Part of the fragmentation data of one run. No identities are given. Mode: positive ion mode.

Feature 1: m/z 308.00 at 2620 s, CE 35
#ProductMz I
247.93 68
272.10 539
272.81 274
279.70 50
287.36 67
289.73 999
290.74 145

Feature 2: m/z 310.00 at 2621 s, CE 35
#ProductMz I
249.24 1
251.88 1
263.72 1
268.81 1
281.75 1
282.82 1
291.72 1
292.74 1
309.61 999

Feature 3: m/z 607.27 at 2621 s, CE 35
#ProductMz I
606.93 999

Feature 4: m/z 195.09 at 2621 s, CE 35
#ProductMz I
166.89 999

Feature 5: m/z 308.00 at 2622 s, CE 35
#ProductMz I
247.87 153
248.85 162
265.75 999
272.74 120
279.96 103
286.94 328
291.02 422
298.83 301

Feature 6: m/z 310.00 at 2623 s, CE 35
#ProductMz I
195.82 276
202.91 176
274.78 86
281.73 999

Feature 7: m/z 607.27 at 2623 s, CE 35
#ProductMz I
606.93 999

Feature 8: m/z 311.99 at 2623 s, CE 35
#ProductMz I
250.73 1
253.83 1
265.86 1
269.30 1
270.79 1
293.70 2
303.02 1
311.60 999

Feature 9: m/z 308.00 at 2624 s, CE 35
#ProductMz I
217.95 306
236.83 157
271.21 529
272.34 379
290.75 999

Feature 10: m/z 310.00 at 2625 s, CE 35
#ProductMz I
123.96 62
250.73 98
274.74 115
280.01 40
281.73 40
289.34 141
291.83 999
292.76 145

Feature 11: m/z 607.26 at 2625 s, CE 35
#ProductMz I
606.88 999

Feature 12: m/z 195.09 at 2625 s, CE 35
#ProductMz I
194.59 999
195.59 103

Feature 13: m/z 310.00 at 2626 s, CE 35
#ProductMz I
251.89 81
268.86 81
282.88 107
289.11 999
289.90 268
290.81 617
292.95 311

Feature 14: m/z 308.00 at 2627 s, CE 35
#ProductMz I
220.78 109
248.89 179
266.79 607
281.74 87
289.93 999
290.91 80
298.88 291

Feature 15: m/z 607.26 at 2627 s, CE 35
#ProductMz I
606.93 999

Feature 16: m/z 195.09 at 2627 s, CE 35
#ProductMz I
194.65 999

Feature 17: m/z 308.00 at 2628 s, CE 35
#ProductMz I
207.79 133
249.72 175
254.85 164
261.81 257
270.23 87
272.07 318
272.79 290
279.84 405
290.80 999
305.91 125

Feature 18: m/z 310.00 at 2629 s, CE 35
#ProductMz I
281.75 282
282.72 91
287.32 119
291.72 999
293.08 103

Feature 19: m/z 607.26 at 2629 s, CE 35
#ProductMz I
606.88 999

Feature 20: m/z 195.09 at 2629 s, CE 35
#ProductMz I
192.98 999

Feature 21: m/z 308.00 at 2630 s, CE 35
#ProductMz I
96.87 106
216.79 164
226.99 139
245.09 306
257.00 124
279.69 869
289.81 999
290.80 701

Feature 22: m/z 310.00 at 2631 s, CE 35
#ProductMz I
221.76 389
234.82 230
249.84 148
252.00 455
264.03 999
268.80 110
274.72 849
281.29 312
283.77 390
293.06 795

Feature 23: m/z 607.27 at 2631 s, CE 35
#ProductMz I
606.87 999

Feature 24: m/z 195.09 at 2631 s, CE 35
#ProductMz I
194.65 999

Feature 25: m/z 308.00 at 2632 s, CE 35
#ProductMz I
178.90 274
181.78 213
187.96 453
243.99 895
248.89 608
261.21 248
272.15 999
280.70 545

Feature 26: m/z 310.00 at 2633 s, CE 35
#ProductMz I
162.90 96
249.81 295
251.74 635
258.92 200
281.81 838
289.70 241
292.92 999
304.38 304

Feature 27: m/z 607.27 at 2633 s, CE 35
#ProductMz I
606.87 999

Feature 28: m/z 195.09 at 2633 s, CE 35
#ProductMz I
194.63 999

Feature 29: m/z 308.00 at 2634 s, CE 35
#ProductMz I
209.99 1
248.72 1
259.31 1
266.83 1
272.30 1
288.84 1
289.81 2
290.77 1
307.61 999

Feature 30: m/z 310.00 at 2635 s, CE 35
#ProductMz I
250.92 81
278.00 216
282.72 73
290.82 41
292.11 999
293.13 229

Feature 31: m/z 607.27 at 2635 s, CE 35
#ProductMz I
606.91 999

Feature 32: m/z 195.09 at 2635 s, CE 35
#ProductMz I
194.65 999

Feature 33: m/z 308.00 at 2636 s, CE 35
#ProductMz I
204.04 131
254.00 68
290.00 556
290.73 999
295.82 137

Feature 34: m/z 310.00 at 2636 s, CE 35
#ProductMz I
250.78 183
263.72 182
268.86 145
283.86 47
288.77 386
291.76 999

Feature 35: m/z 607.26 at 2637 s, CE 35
#ProductMz I
606.91 999

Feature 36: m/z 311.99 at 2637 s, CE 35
#ProductMz I
257.80 332
267.00 203
285.28 54
291.77 106
293.86 999

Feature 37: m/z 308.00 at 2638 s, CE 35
#ProductMz I
271.97 196
287.22 999

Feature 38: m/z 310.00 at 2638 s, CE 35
#ProductMz I
250.91 220
251.83 345
274.32 370
281.69 450
288.71 664
292.24 576
293.05 999

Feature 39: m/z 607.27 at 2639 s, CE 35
#ProductMz I
606.91 999

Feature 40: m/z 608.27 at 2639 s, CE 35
#ProductMz I
608.77 999

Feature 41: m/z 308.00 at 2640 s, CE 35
#ProductMz I
168.87 229
243.91 82
281.76 245
287.73 74
289.14 999

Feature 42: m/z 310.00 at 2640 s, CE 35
#ProductMz I
198.88 238
282.72 41
291.70 999
292.73 201
297.35 192
300.19 242

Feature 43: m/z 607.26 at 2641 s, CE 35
#ProductMz I
606.88 999

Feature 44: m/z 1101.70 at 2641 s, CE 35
#ProductMz I
484.94 86
485.92 75
606.87 44
646.85 128
647.90 193
664.82 684
665.90 999
834.91 43
859.24 32
859.90 79
891.38 35
891.98 134
892.98 222
971.07 50
1043.99 716
1084.16 585
1085.03 39
1102.09 116

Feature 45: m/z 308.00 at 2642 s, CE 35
#ProductMz I
232.04 172
232.76 152
247.93 165
265.85 999
266.70 793
280.82 871
289.13 238

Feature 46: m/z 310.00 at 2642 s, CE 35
#ProductMz I
127.00 182
162.96 94
267.83 349
282.81 143
291.70 999
292.79 715

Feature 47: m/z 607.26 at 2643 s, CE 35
#ProductMz I
606.90 999

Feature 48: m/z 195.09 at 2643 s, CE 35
#ProductMz I
194.62 999

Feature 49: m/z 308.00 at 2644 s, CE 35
#ProductMz I
127.12 1
254.82 1
263.77 1
270.91 1
279.75 1
290.74 1
307.61 999

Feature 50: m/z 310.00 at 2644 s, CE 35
#ProductMz I
245.96 163
250.86 62
251.89 99
263.90 69
282.01 78
289.88 190
291.29 209
292.36 999
300.20 40

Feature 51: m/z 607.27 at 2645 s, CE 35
#ProductMz I
606.89 999

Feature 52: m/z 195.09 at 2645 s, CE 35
#ProductMz I
194.58 999

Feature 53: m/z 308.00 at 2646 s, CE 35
#ProductMz I
243.73 1
248.75 1
249.87 1
253.72 1
279.75 1
289.74 1
307.63 999

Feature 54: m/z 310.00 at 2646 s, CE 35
#ProductMz I
197.02 70
267.80 800
271.12 121
289.23 124
291.72 999
298.12 796

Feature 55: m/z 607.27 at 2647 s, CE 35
#ProductMz I
606.91 999

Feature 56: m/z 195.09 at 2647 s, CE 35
#ProductMz I
167.04 999

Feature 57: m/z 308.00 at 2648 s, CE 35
#ProductMz I
266.74 999
290.74 693
294.11 146
299.26 268

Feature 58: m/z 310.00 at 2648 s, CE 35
#ProductMz I
207.92 156
267.75 882
268.71 522
273.88 231
281.89 512
283.08 430
291.37 999
291.99 489
292.98 293

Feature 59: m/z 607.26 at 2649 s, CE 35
#ProductMz I
606.87 999

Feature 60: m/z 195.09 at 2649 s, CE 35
#ProductMz I
194.62 999

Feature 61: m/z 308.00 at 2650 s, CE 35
#ProductMz I
248.81 86
261.75 149
265.73 999
273.15 56
279.78 109
280.72 89
287.79 65
297.34 155

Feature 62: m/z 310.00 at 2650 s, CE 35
#ProductMz I
194.77 44
250.04 137
281.79 91
286.34 71
289.36 272
291.77 999
292.77 520

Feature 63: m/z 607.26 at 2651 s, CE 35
#ProductMz I
606.92 999

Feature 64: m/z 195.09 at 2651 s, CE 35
#ProductMz I
194.62 999

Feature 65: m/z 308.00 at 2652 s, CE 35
#ProductMz I
210.25 1
256.73 1
261.94 1
289.80 1
290.72 1
307.61 999

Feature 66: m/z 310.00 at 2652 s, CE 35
#ProductMz I
169.88 1
182.90 1
265.74 1
282.82 1
283.80 1
289.32 1
289.96 1
291.70 1
292.85 1
307.69 1
309.60 999

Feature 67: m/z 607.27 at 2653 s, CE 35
#ProductMz I
606.92 999

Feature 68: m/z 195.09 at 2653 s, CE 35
#ProductMz I
194.60 999

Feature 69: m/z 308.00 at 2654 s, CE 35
#ProductMz I
194.93 47
262.82 80
272.73 376
290.08 994
290.76 999

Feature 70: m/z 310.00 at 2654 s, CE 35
#ProductMz I
250.86 63
267.71 26
273.91 56
283.69 41
291.94 999
292.76 90

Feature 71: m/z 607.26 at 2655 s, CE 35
#ProductMz I
606.94 999

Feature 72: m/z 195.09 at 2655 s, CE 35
#ProductMz I
194.56 999

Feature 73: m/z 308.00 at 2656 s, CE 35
#ProductMz I
210.83 244
289.75 999

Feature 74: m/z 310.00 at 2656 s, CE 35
#ProductMz I
171.86 89
227.98 39
251.90 29
274.92 137
281.72 139
282.89 34
284.81 34
289.89 172
292.01 999
292.98 317
300.73 112
307.86 146

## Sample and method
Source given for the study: Solanum lycopersicum
Acquired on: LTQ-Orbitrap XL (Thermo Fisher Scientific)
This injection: cultivar: Micro-Tom; dev stage: stage 1 fruit; tissue: fruit
Data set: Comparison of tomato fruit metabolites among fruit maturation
